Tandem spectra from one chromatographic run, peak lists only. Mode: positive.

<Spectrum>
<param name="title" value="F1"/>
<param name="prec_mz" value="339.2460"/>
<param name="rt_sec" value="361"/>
<mass>337.105 337.230 317.177 299.166 180.880 223.160 266.220 99.026 107.085 129.035 321.197 337.171 126.093 325.086 266.330 109.065 254.283 129.092 186.028 191.104 204.092 307.223 310.220 155.005 187.113 224.136 255.296 333.945</mass>
<intensity>1.00 0.16 0.12 0.12 0.10 0.10 0.10 0.10 0.10 0.10 0.10 0.10 0.09 0.09 0.08 0.07 0.07 0.07 0.07 0.07 0.07 0.07 0.07 0.06 0.06 0.06 0.05 0.05</intensity>
</Spectrum>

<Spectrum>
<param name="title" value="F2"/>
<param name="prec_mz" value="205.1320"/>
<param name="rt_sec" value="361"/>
<mass>205.133 166.092 178.114 165.989 110.100 178.093</mass>
<intensity>1.00 0.44 0.32 0.30 0.25 0.17</intensity>
</Spectrum>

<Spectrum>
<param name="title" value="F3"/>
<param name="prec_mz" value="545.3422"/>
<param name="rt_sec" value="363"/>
<mass>542.368 435.531 410.255 416.694 448.131 478.211 519.949 93.033 446.271 503.310 290.149 512.010 433.228 483.251 543.287 434.812 325.147 433.133 450.312 291.154 369.220 211.135 339.093 468.317 471.268 542.320 125.000 543.339</mass>
<intensity>1.00 0.77 0.74 0.73 0.70 0.69 0.69 0.66 0.66 0.64 0.61 0.61 0.60 0.59 0.59 0.56 0.54 0.51 0.51 0.50 0.49 0.47 0.47 0.47 0.46 0.46 0.44 0.44</intensity>
</Spectrum>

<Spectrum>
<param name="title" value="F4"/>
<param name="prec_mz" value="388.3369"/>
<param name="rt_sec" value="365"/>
<mass>388.342 269.248 352.654 199.090 157.842 282.250 319.917 369.269 386.318 255.194 293.900 361.160 300.230 320.654 353.331 110.109 270.245 205.128 252.078 351.250 231.141 341.141 356.703 261.870 268.915 272.015 291.789 250.957</mass>
<intensity>1.00 0.31 0.17 0.15 0.14 0.14 0.14 0.13 0.13 0.13 0.13 0.12 0.11 0.11 0.10 0.10 0.10 0.10 0.10 0.10 0.09 0.09 0.09 0.09 0.08 0.08 0.08 0.08</intensity>
</Spectrum>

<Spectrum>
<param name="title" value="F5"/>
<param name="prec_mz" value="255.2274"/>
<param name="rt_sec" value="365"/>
<mass>235.206 127.042 145.035 195.122 237.217 125.093 121.985 99.076 219.208 113.128 217.120 98.973 113.054 197.149 149.136 165.060 119.856 125.829 199.815 104.044 193.895 179.114</mass>
<intensity>1.00 0.72 0.67 0.63 0.62 0.55 0.53 0.51 0.51 0.48 0.47 0.41 0.40 0.36 0.32 0.32 0.25 0.25 0.20 0.18 0.18 0.08</intensity>
</Spectrum>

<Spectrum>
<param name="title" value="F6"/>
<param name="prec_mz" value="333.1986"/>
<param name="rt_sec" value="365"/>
<mass>253.987 331.171 310.156 123.041 328.962 273.182 233.115 244.212 331.204 314.306 149.058</mass>
<intensity>1.00 1.00 0.90 0.84 0.78 0.66 0.62 0.60 0.56 0.48 0.38</intensity>
</Spectrum>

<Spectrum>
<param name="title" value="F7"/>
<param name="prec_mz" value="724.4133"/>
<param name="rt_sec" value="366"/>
<mass>724.420 721.371 337.100 722.397 722.336 227.197 523.304 445.308 227.158 371.226 679.673 336.240 566.134 687.437 663.339 721.426 437.705 179.104 228.203 279.129 309.727 569.321 81.934 668.331 233.131 338.100 396.246 337.273</mass>
<intensity>1.00 0.45 0.36 0.32 0.27 0.26 0.26 0.25 0.23 0.22 0.22 0.22 0.22 0.22 0.21 0.21 0.21 0.20 0.20 0.20 0.20 0.20 0.20 0.20 0.19 0.19 0.19 0.19</intensity>
</Spectrum>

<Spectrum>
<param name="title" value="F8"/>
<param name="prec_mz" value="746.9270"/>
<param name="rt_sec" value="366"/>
<mass>746.932 743.406 119.090 245.140 744.735 376.328 231.147 563.793 583.831 702.380 263.185 314.215 743.950 744.446 676.398 735.465 421.305 609.848 743.900 425.216 685.289 459.257 517.338 623.008 342.138 506.154 680.405 743.291</mass>
<intensity>1.00 0.38 0.31 0.27 0.26 0.25 0.24 0.24 0.24 0.23 0.23 0.23 0.23 0.22 0.22 0.22 0.21 0.21 0.21 0.21 0.21 0.20 0.20 0.20 0.19 0.19 0.19 0.19</intensity>
</Spectrum>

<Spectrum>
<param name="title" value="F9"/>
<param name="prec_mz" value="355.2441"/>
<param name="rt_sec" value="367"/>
<mass>337.339 111.046 331.199 216.918 285.260 191.946 331.302 337.182 353.189 291.225 353.264 353.309 314.176 332.190 313.184 352.128 178.843 233.292 332.313 163.091 157.125 239.134 276.902</mass>
<intensity>1.00 0.98 0.94 0.90 0.88 0.87 0.85 0.83 0.81 0.79 0.73 0.73 0.71 0.67 0.65 0.63 0.62 0.60 0.60 0.46 0.35 0.25 0.21</intensity>
</Spectrum>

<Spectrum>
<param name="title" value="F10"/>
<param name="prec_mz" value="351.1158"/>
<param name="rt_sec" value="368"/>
<mass>351.118 119.083 313.193 99.131 201.145 246.069 293.829 331.200 294.207 349.198 335.280 235.128 265.146 342.694 131.053 333.217</mass>
<intensity>1.00 0.15 0.12 0.11 0.10 0.10 0.10 0.09 0.09 0.09 0.08 0.08 0.08 0.07 0.06 0.02</intensity>
</Spectrum>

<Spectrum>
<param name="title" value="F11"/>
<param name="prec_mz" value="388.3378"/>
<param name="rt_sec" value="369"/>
<mass>388.341 269.248 270.257 225.149 379.203 183.108 369.277 384.688 194.042 227.152 357.169 239.165 243.156 367.195 385.151 167.032 379.804 306.267 123.116 230.162 247.912 287.194 368.291 346.177 349.198 367.147 373.127 319.746</mass>
<intensity>1.00 0.43 0.11 0.10 0.09 0.08 0.08 0.08 0.08 0.08 0.08 0.07 0.07 0.07 0.07 0.07 0.07 0.06 0.06 0.06 0.06 0.06 0.06 0.06 0.06 0.06 0.06 0.05</intensity>
</Spectrum>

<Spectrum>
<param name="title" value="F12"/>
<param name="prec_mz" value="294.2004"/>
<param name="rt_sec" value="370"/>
<mass>294.203 161.097 246.063 249.198 255.235 128.142 292.248 123.078 179.144 182.121 233.155 254.997 275.149 217.763 237.181</mass>
<intensity>1.00 0.66 0.59 0.47 0.46 0.44 0.44 0.41 0.40 0.37 0.33 0.30 0.23 0.16 0.16</intensity>
</Spectrum>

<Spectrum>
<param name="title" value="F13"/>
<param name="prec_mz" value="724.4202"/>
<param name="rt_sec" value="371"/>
<mass>724.424 227.198 721.935 721.396 722.894 722.432 684.306 685.292 493.309 171.098 634.527 710.723 125.096 227.128 657.161 275.162 443.844 307.788 720.450 722.344 229.209 263.118 133.084 325.107 334.199 303.196 411.231 485.292</mass>
<intensity>1.00 0.39 0.24 0.17 0.17 0.15 0.14 0.13 0.12 0.12 0.11 0.11 0.11 0.11 0.11 0.11 0.10 0.10 0.10 0.10 0.10 0.10 0.09 0.09 0.09 0.09 0.09 0.09</intensity>
</Spectrum>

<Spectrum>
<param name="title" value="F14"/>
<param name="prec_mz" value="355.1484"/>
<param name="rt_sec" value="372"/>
<mass>355.151 296.292 313.187 331.193 353.269 314.188 331.302 297.297 305.049 215.233 331.059 190.169 227.780 295.164 322.121 224.747 336.773 233.730 283.726 330.205 121.101 142.935 227.152 346.125 315.104 353.182 257.236 315.309</mass>
<intensity>1.00 0.25 0.09 0.07 0.07 0.06 0.06 0.05 0.05 0.04 0.04 0.04 0.04 0.04 0.04 0.03 0.03 0.03 0.03 0.03 0.03 0.03 0.03 0.03 0.03 0.03 0.03 0.03</intensity>
</Spectrum>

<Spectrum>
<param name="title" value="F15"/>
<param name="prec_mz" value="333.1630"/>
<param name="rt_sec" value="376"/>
<mass>253.213 254.214 222.209 224.136 109.096 331.150 185.150 198.894 145.897 195.120 314.180 313.179 211.104 331.184 155.079 201.816 270.999 331.230 331.306 313.084 223.148 188.986</mass>
<intensity>1.00 0.40 0.36 0.29 0.27 0.26 0.25 0.23 0.21 0.20 0.20 0.19 0.19 0.19 0.18 0.18 0.14 0.14 0.14 0.14 0.04 0.03</intensity>
</Spectrum>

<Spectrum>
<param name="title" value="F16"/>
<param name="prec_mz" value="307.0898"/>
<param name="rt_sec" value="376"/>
<mass>307.090 163.087 91.038 231.184 151.073 271.166 305.137 304.295 136.923 264.207 148.124 176.149 139.072 289.221 149.063 206.105 121.013</mass>
<intensity>1.00 0.40 0.32 0.30 0.27 0.25 0.24 0.23 0.21 0.20 0.19 0.17 0.16 0.15 0.14 0.13 0.11</intensity>
</Spectrum>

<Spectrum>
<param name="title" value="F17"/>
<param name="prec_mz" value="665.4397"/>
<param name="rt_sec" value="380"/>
<mass>665.447 337.094 313.168 371.167 442.227 145.105 366.142 585.838 273.116 197.101 567.395 231.196 332.193 365.132 539.134 203.013 334.126 598.528 255.159 335.160 343.162 652.760 211.072 373.119 425.265 583.201 199.093 357.154</mass>
<intensity>1.00 0.43 0.41 0.38 0.38 0.36 0.36 0.36 0.34 0.33 0.31 0.30 0.30 0.30 0.30 0.30 0.30 0.30 0.29 0.29 0.28 0.26 0.25 0.25 0.25 0.25 0.25 0.24</intensity>
</Spectrum>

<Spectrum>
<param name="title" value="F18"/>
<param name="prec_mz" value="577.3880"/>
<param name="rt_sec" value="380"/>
<mass>577.395 320.259 414.721 175.167 95.087 405.748 200.159 445.749 145.097 561.243 431.237 467.253 280.974 229.103 251.134 521.393 557.327 575.392 261.100 335.200 574.758 443.802 365.127 377.159 557.360 369.231 233.152 559.180</mass>
<intensity>1.00 0.26 0.25 0.24 0.23 0.23 0.23 0.23 0.22 0.21 0.21 0.21 0.20 0.19 0.19 0.19 0.19 0.19 0.18 0.18 0.18 0.17 0.17 0.17 0.17 0.16 0.16 0.16</intensity>
</Spectrum>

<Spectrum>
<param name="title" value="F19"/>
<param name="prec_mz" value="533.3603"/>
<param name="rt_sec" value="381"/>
<mass>533.364 362.132 160.989 513.296 363.148 364.135 197.129 175.093 201.044 275.205 365.138 517.179 105.029 357.226 359.241 442.197 489.276 227.124 387.221 457.712 500.599 215.020 500.554 292.040 333.203 235.128 399.132 395.177</mass>
<intensity>1.00 0.57 0.50 0.36 0.31 0.29 0.26 0.25 0.25 0.24 0.24 0.23 0.22 0.22 0.22 0.22 0.22 0.22 0.22 0.22 0.22 0.21 0.21 0.21 0.21 0.20 0.20 0.20</intensity>
</Spectrum>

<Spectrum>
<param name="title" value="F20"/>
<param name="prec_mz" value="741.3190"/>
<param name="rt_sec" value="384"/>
<mass>399.172 142.943 739.384 185.104 250.180 156.119 201.058 365.196 244.091 315.179 739.346 95.081 517.320 378.212 423.298 535.172 537.343 617.313 342.230 425.212 311.185 705.401 656.356 245.146 309.274 401.180 433.237 618.446</mass>
<intensity>1.00 0.46 0.35 0.30 0.29 0.26 0.26 0.26 0.25 0.25 0.25 0.24 0.24 0.23 0.23 0.23 0.23 0.23 0.23 0.23 0.22 0.22 0.21 0.21 0.21 0.21 0.21 0.21</intensity>
</Spectrum>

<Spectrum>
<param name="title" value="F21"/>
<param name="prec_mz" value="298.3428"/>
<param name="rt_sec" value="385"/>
<mass>298.344 257.249 222.958 97.099 189.081 122.078 125.094 153.026 263.196 262.205 296.340 162.018 258.246 253.259 245.227 296.209 289.147</mass>
<intensity>1.00 0.25 0.24 0.21 0.21 0.20 0.19 0.18 0.17 0.15 0.15 0.15 0.13 0.13 0.10 0.10 0.08</intensity>
</Spectrum>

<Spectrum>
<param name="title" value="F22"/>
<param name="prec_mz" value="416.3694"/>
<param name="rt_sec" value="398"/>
<mass>416.370 297.277 136.925 414.345 369.164 333.136 351.146 108.086 297.371 394.232 397.326 375.171 226.220 297.151 241.761 265.003 209.047 314.105 298.281 175.136 345.677 370.145 392.180 352.180 335.160 351.083 172.941 227.198</mass>
<intensity>1.00 0.40 0.39 0.33 0.32 0.19 0.17 0.14 0.14 0.14 0.14 0.12 0.12 0.11 0.11 0.11 0.11 0.11 0.11 0.10 0.10 0.10 0.10 0.09 0.09 0.09 0.09 0.09</intensity>
</Spectrum>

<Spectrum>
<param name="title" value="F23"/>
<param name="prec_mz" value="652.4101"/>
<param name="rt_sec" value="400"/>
<mass>652.415 650.454 649.449 184.074 650.378 365.125 215.146 227.189 361.172 558.650 99.999 183.076 145.955 649.344 255.233 491.283 543.999 339.158 275.047 169.099 335.128 451.323 640.332 357.290 587.329 142.934 296.226 185.088</mass>
<intensity>1.00 1.00 0.77 0.51 0.51 0.41 0.28 0.27 0.27 0.27 0.26 0.26 0.24 0.23 0.23 0.23 0.22 0.21 0.21 0.20 0.20 0.20 0.20 0.20 0.20 0.19 0.19 0.19</intensity>
</Spectrum>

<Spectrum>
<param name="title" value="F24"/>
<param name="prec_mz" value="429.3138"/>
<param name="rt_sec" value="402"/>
<mass>429.317 309.273 324.333 310.279 310.308 325.330 412.374 308.040 311.292 241.127 156.032 171.116 112.087 142.090 312.320 337.768 97.103 179.181 269.161 112.117 121.099 245.065 395.368 151.117 352.356 309.001 371.135 236.890</mass>
<intensity>1.00 0.29 0.20 0.19 0.18 0.17 0.15 0.14 0.13 0.13 0.12 0.12 0.11 0.11 0.10 0.10 0.10 0.10 0.10 0.10 0.10 0.10 0.10 0.10 0.10 0.09 0.09 0.09</intensity>
</Spectrum>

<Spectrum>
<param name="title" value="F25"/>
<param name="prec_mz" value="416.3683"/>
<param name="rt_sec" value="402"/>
<mass>416.371 297.275 298.284 277.144 152.043 319.192 397.296 414.406 199.127 307.258 380.911 358.427 414.377 141.993 152.009 227.120 414.136 304.306 242.003 366.220 200.038 248.944 414.276 174.123 297.711 414.350 302.144 319.224</mass>
<intensity>1.00 0.22 0.13 0.08 0.07 0.07 0.07 0.07 0.06 0.06 0.06 0.06 0.06 0.06 0.06 0.05 0.05 0.05 0.05 0.05 0.05 0.05 0.05 0.05 0.05 0.05 0.05 0.05</intensity>
</Spectrum>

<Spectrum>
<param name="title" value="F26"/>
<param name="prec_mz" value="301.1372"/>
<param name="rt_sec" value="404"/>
<mass>253.129 109.100 195.991 157.935 258.240 299.148 153.137 299.066 132.085</mass>
<intensity>1.00 0.90 0.82 0.78 0.69 0.65 0.61 0.61 0.59</intensity>
</Spectrum>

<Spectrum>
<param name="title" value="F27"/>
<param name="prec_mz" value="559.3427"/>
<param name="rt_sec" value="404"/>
<mass>397.227 542.346 371.241 227.130 415.235 171.103 556.849 481.380 541.333 209.116 519.178 539.311 541.439 179.146 107.083 552.822 519.469 201.149 417.259 524.343 107.999 228.135 408.061 448.224 474.347 135.050 263.118 137.019</mass>
<intensity>1.00 0.98 0.94 0.82 0.79 0.66 0.61 0.59 0.55 0.53 0.53 0.52 0.52 0.51 0.49 0.49 0.48 0.47 0.47 0.47 0.46 0.46 0.46 0.46 0.46 0.45 0.45 0.44</intensity>
</Spectrum>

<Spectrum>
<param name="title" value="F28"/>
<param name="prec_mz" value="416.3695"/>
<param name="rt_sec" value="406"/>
<mass>416.373 283.265 284.270 298.277 135.108 97.101 280.857 295.233 408.281 286.236 315.179 334.294 114.948 297.275 334.905 241.213 322.285 119.083 414.247 118.084 131.001 396.321 123.118 163.069 251.753 345.788 381.318 407.208</mass>
<intensity>1.00 0.25 0.06 0.06 0.05 0.05 0.05 0.05 0.05 0.05 0.05 0.05 0.04 0.04 0.04 0.04 0.04 0.04 0.04 0.04 0.04 0.04 0.04 0.04 0.04 0.04 0.04 0.04</intensity>
</Spectrum>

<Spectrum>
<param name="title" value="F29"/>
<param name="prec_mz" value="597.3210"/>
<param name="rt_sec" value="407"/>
<mass>517.369 518.374 595.382 496.388 519.380 328.720 296.218 467.262 415.256 161.097 244.118 193.131 593.295 76.875 443.492 255.226 517.563 258.147 380.211 215.093 519.316 520.857 386.184 435.248 529.313 421.779 517.213 575.287</mass>
<intensity>1.00 0.50 0.19 0.10 0.09 0.06 0.06 0.06 0.06 0.06 0.06 0.06 0.06 0.05 0.05 0.05 0.05 0.05 0.05 0.05 0.05 0.05 0.04 0.04 0.04 0.04 0.04 0.04</intensity>
</Spectrum>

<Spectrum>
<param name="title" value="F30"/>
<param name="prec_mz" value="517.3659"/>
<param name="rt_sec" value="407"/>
<mass>517.369 515.333 295.185 497.341 515.366 177.109 253.227 125.096 337.339 168.137 239.094 479.412 480.114 480.066 123.085 477.201 515.291 304.302 465.341 508.606 417.254 514.350 455.751 255.121 289.011 238.894 245.133 481.341</mass>
<intensity>1.00 0.40 0.28 0.26 0.25 0.23 0.23 0.22 0.21 0.21 0.20 0.20 0.20 0.19 0.18 0.18 0.18 0.17 0.17 0.17 0.17 0.17 0.16 0.16 0.15 0.15 0.15 0.15</intensity>
</Spectrum>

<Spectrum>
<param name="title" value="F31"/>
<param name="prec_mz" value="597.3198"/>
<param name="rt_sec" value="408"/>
<mass>517.367 595.382 518.376 519.379 213.220 486.173 446.288 200.100 478.354 360.751 510.273 97.061 414.231 205.168 362.083 495.402 133.105 323.222 477.749 129.067 337.215 397.094 563.892 581.333 594.881 594.954 155.067 518.443</mass>
<intensity>1.00 0.98 0.48 0.15 0.10 0.10 0.09 0.09 0.09 0.09 0.08 0.08 0.08 0.08 0.08 0.08 0.08 0.07 0.07 0.07 0.07 0.07 0.07 0.07 0.07 0.07 0.07 0.07</intensity>
</Spectrum>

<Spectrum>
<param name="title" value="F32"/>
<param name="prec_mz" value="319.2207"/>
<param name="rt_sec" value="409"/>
<mass>319.224 284.259 297.161 155.143 280.217 215.855 203.930 303.227 317.213 107.039 195.005 317.167 198.139 301.213 258.166 276.173 103.114</mass>
<intensity>1.00 0.09 0.09 0.08 0.08 0.07 0.07 0.07 0.07 0.06 0.06 0.06 0.05 0.05 0.05 0.05 0.02</intensity>
</Spectrum>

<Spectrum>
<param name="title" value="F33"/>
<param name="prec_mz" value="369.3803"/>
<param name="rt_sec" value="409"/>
<mass>369.383 324.323 93.091 157.158 357.191 130.964 184.073 196.880 320.166 147.113 202.154 354.316 296.698 213.042 282.280 301.210 175.879 280.920 336.710 367.140 259.190 353.264 267.878 112.927 331.348 188.212 367.240 181.994</mass>
<intensity>1.00 0.11 0.05 0.04 0.04 0.04 0.04 0.04 0.04 0.03 0.03 0.03 0.03 0.03 0.03 0.03 0.03 0.03 0.03 0.03 0.03 0.03 0.03 0.03 0.03 0.02 0.02 0.02</intensity>
</Spectrum>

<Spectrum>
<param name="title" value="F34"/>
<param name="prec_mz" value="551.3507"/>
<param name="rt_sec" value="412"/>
<mass>551.351 111.041 549.316 465.220 512.834 519.332 141.057 178.095 306.152 330.371 356.252 520.289 262.956 523.340 224.031 199.121 130.073 395.280 287.143 513.330 531.334 548.331 365.131 532.270 545.865 271.087 303.146 315.203</mass>
<intensity>1.00 0.11 0.09 0.08 0.08 0.07 0.07 0.07 0.06 0.06 0.06 0.06 0.06 0.06 0.06 0.06 0.06 0.06 0.06 0.06 0.05 0.05 0.05 0.05 0.05 0.05 0.05 0.05</intensity>
</Spectrum>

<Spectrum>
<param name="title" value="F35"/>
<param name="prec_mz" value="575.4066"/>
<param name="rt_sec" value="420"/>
<mass>575.413 271.129 255.083 430.015 171.061 227.176 385.215 201.143 243.131 550.171 468.980 309.141 461.271 539.348 517.351 327.296 573.353 459.072 491.224 206.082 379.179 517.284 325.111 390.919 540.619 505.196 158.045 267.162</mass>
<intensity>1.00 0.06 0.05 0.05 0.05 0.05 0.05 0.04 0.04 0.04 0.04 0.04 0.04 0.04 0.04 0.04 0.04 0.04 0.04 0.03 0.03 0.03 0.03 0.03 0.03 0.03 0.03 0.03</intensity>
</Spectrum>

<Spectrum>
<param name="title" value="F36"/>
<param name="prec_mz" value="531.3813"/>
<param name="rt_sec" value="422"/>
<mass>531.386 170.970 471.336 506.615 217.910 192.192 370.348 183.070 155.074 495.375 243.177 347.152 370.272 394.303 412.327 497.313 195.089 511.708 529.349 281.237 293.188 436.752 442.720 371.230 422.659 509.230 528.301 271.221</mass>
<intensity>1.00 0.06 0.06 0.06 0.05 0.04 0.04 0.04 0.04 0.04 0.04 0.04 0.04 0.04 0.04 0.03 0.03 0.03 0.03 0.03 0.03 0.03 0.03 0.03 0.03 0.03 0.03 0.03</intensity>
</Spectrum>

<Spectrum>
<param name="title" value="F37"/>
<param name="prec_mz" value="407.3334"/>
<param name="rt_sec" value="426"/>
<mass>407.338 133.087 297.241 177.112 387.280 239.146 257.252 128.157 195.122 325.268 369.349 351.191 228.137 169.197 341.267 389.300 298.245 309.246 321.282 399.299 293.208 366.860 350.889 405.275 217.807 257.048 258.252 112.868</mass>
<intensity>1.00 0.37 0.35 0.33 0.30 0.26 0.25 0.22 0.21 0.21 0.21 0.20 0.19 0.18 0.18 0.18 0.17 0.17 0.17 0.17 0.17 0.17 0.16 0.16 0.16 0.15 0.14 0.12</intensity>
</Spectrum>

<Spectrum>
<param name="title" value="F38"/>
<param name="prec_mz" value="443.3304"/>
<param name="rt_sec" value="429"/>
<mass>443.335 145.098 325.258 329.197 106.895 226.217 308.273 427.320 420.268 297.244 383.338 219.119 424.273 163.076 263.231 290.166 258.825 354.942 441.449 105.070 242.132 441.348 427.357 315.253 255.239 147.116 187.110 248.206</mass>
<intensity>1.00 0.06 0.06 0.06 0.06 0.06 0.06 0.06 0.06 0.06 0.06 0.06 0.06 0.05 0.05 0.05 0.05 0.05 0.05 0.05 0.05 0.05 0.05 0.05 0.05 0.04 0.04 0.04</intensity>
</Spectrum>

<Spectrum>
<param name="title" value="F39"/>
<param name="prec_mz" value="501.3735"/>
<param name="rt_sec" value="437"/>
<mass>501.374 421.186 253.195 246.132 269.183 303.283 118.071 149.093 143.091 499.834 287.204 439.195 499.366 254.194 261.126 422.193 465.367 283.264 315.211 370.299 499.382 287.153 389.218 225.180 251.178 260.798 237.080 498.340</mass>
<intensity>1.00 0.77 0.32 0.31 0.31 0.29 0.27 0.27 0.26 0.26 0.25 0.24 0.24 0.23 0.23 0.23 0.23 0.22 0.21 0.21 0.21 0.21 0.21 0.20 0.20 0.20 0.20 0.20</intensity>
</Spectrum>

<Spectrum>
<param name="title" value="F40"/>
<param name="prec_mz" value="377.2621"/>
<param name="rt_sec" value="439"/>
<mass>377.268 195.121 142.988 336.196 121.106 173.132 238.916 275.318 315.218 375.368 279.119 221.089 375.241 271.130 375.283 375.762</mass>
<intensity>1.00 0.81 0.38 0.38 0.35 0.33 0.29 0.23 0.23 0.23 0.22 0.20 0.20 0.19 0.19 0.15</intensity>
</Spectrum>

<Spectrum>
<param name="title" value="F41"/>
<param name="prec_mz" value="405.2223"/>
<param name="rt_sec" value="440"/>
<mass>325.272 154.007 352.213 233.130 157.013 111.008 392.191 403.310 268.103 304.070 385.328 389.292 323.938 328.319 192.070 326.269 388.240 145.083 185.122 387.303 349.242 261.152 327.285 389.221 323.716 369.280 309.280 328.269</mass>
<intensity>1.00 0.17 0.16 0.16 0.16 0.15 0.15 0.13 0.13 0.13 0.13 0.12 0.12 0.12 0.11 0.11 0.11 0.11 0.11 0.11 0.11 0.10 0.10 0.10 0.09 0.09 0.05 0.05</intensity>
</Spectrum>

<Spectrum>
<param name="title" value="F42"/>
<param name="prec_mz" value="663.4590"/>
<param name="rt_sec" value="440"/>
<mass>663.464 336.334 661.414 131.060 661.105 148.071 660.395 493.339 639.051 325.293 349.283 163.112 216.083 245.114 477.314 659.507 457.401 594.264 311.244 645.382 147.039 403.278 423.330 660.809 307.226 468.290 303.210 388.243</mass>
<intensity>1.00 0.15 0.14 0.12 0.12 0.12 0.11 0.10 0.10 0.10 0.10 0.10 0.10 0.10 0.10 0.10 0.10 0.10 0.09 0.09 0.09 0.09 0.09 0.09 0.09 0.09 0.08 0.08</intensity>
</Spectrum>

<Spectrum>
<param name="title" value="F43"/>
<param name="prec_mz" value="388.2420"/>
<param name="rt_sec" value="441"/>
<mass>388.245 293.272 386.302 269.137 274.142 119.081 109.073 385.280 295.174 232.089 263.246 384.835 384.663</mass>
<intensity>1.00 0.14 0.14 0.14 0.13 0.12 0.12 0.12 0.11 0.10 0.09 0.09 0.08</intensity>
</Spectrum>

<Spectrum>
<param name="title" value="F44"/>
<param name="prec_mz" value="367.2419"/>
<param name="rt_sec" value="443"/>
<mass>367.246 365.136 201.148 223.136 303.151 315.246 154.948 159.125 225.281 365.197 126.827 127.118 267.810 361.678 290.987 283.954 301.137 344.834 91.089 240.923 365.187 276.084 163.142 167.101 216.804 251.806 304.375 161.130</mass>
<intensity>1.00 0.14 0.02 0.01 0.01 0.01 0.01 0.01 0.01 0.01 0.01 0.01 0.01 0.01 0.01 0.01 0.01 0.01 0.01 0.01 0.01 0.01 0.01 0.01 0.01 0.01 0.01 0.01</intensity>
</Spectrum>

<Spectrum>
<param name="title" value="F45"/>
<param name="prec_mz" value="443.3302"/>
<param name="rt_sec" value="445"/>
<mass>443.334 221.136 353.417 312.298 331.269 347.315 395.240 329.034 191.153 289.996 311.295 317.270 386.039 363.421 343.261 405.347 324.146 355.433 418.723 214.124 344.040 424.043 94.088 299.262 369.185 402.103 244.196 313.263</mass>
<intensity>1.00 0.03 0.03 0.03 0.03 0.03 0.03 0.03 0.03 0.03 0.03 0.03 0.03 0.03 0.03 0.03 0.03 0.03 0.03 0.02 0.02 0.02 0.02 0.02 0.02 0.02 0.02 0.02</intensity>
</Spectrum>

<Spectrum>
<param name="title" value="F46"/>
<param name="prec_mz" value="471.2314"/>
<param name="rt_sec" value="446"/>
<mass>471.237 142.943 347.256 166.839 117.007 326.907 469.428 369.315 173.126 177.040 335.244 468.279 468.821 241.232 262.140 311.269 345.067 455.373 248.056 255.770 468.478 123.124 133.025 205.947 407.827 271.074 391.266 414.251</mass>
<intensity>1.00 0.15 0.06 0.05 0.05 0.05 0.05 0.05 0.05 0.05 0.05 0.05 0.05 0.04 0.04 0.04 0.04 0.04 0.04 0.04 0.04 0.04 0.04 0.04 0.04 0.04 0.04 0.04</intensity>
</Spectrum>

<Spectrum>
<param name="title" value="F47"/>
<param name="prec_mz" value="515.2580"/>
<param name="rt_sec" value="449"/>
<mass>515.262 512.319 142.939 513.330 220.867 325.258 102.068 206.193 139.051 249.748 385.277 490.297 476.345 241.275 359.082 173.079 219.099 214.183 221.074 419.131 447.967 191.073 512.828 169.803 235.058 415.285 487.697 330.306</mass>
<intensity>1.00 0.18 0.14 0.09 0.07 0.07 0.06 0.06 0.06 0.06 0.05 0.05 0.05 0.05 0.05 0.05 0.05 0.05 0.05 0.05 0.05 0.05 0.05 0.05 0.05 0.05 0.05 0.05</intensity>
</Spectrum>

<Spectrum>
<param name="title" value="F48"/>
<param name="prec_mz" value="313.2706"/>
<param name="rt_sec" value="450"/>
<mass>111.118 124.120 134.849 149.066 295.828 161.105 228.092 311.167 141.166 209.116 211.150 129.067 137.133 107.850 158.155 233.228 311.255 220.793 265.068 181.107 184.971</mass>
<intensity>1.00 0.69 0.66 0.61 0.58 0.57 0.57 0.54 0.53 0.53 0.52 0.49 0.49 0.48 0.47 0.42 0.39 0.37 0.35 0.34 0.12</intensity>
</Spectrum>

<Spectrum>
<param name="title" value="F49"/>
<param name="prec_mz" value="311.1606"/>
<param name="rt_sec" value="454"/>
<mass>161.098 135.043 146.074 255.097 118.079 160.204 91.047 119.077 77.009 151.109 303.161 107.050 105.068 207.920 237.110 224.156 162.094 218.236 131.110 222.167 223.132 162.888 177.045 218.760 309.242 137.826 116.058 86.889</mass>
<intensity>1.00 0.99 0.58 0.49 0.38 0.38 0.33 0.32 0.31 0.31 0.31 0.30 0.29 0.27 0.26 0.25 0.24 0.24 0.24 0.23 0.22 0.20 0.20 0.19 0.19 0.18 0.14 0.11</intensity>
</Spectrum>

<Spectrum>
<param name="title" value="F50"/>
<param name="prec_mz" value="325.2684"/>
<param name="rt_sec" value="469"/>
<mass>325.271 251.175 136.104 153.181 230.174 307.264 262.105 204.038 287.305 97.063 250.230 257.118 93.070 167.931 285.146 225.204 279.272 254.035 86.888 292.129 265.253 88.105 286.266 176.823 311.279</mass>
<intensity>1.00 0.05 0.05 0.05 0.04 0.04 0.04 0.04 0.04 0.04 0.04 0.04 0.04 0.03 0.03 0.03 0.03 0.03 0.03 0.03 0.02 0.02 0.02 0.01 0.01</intensity>
</Spectrum>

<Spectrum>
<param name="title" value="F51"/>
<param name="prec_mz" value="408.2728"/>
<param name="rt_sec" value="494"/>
<mass>408.274 250.176 109.071 153.097 388.773 229.109 370.275 296.681 394.322 375.147 165.187 222.188 283.032 286.040 394.152 405.234 405.346 376.378 405.314 356.706 226.855 391.332 388.314 326.871 377.298 397.280</mass>
<intensity>1.00 0.17 0.10 0.10 0.09 0.08 0.08 0.08 0.08 0.07 0.07 0.07 0.07 0.07 0.07 0.07 0.07 0.06 0.06 0.06 0.05 0.05 0.05 0.04 0.03 0.03</intensity>
</Spectrum>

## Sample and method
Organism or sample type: Homo sapiens
Mass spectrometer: maXis
Preparation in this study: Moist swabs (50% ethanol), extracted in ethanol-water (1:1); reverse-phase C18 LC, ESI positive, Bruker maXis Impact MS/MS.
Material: skin swab
Method: electrospray ionization (positive), C18 reverse phase, maXis Impact
Clinical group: healthy
Extract: ethanol-water (1:1)
Title: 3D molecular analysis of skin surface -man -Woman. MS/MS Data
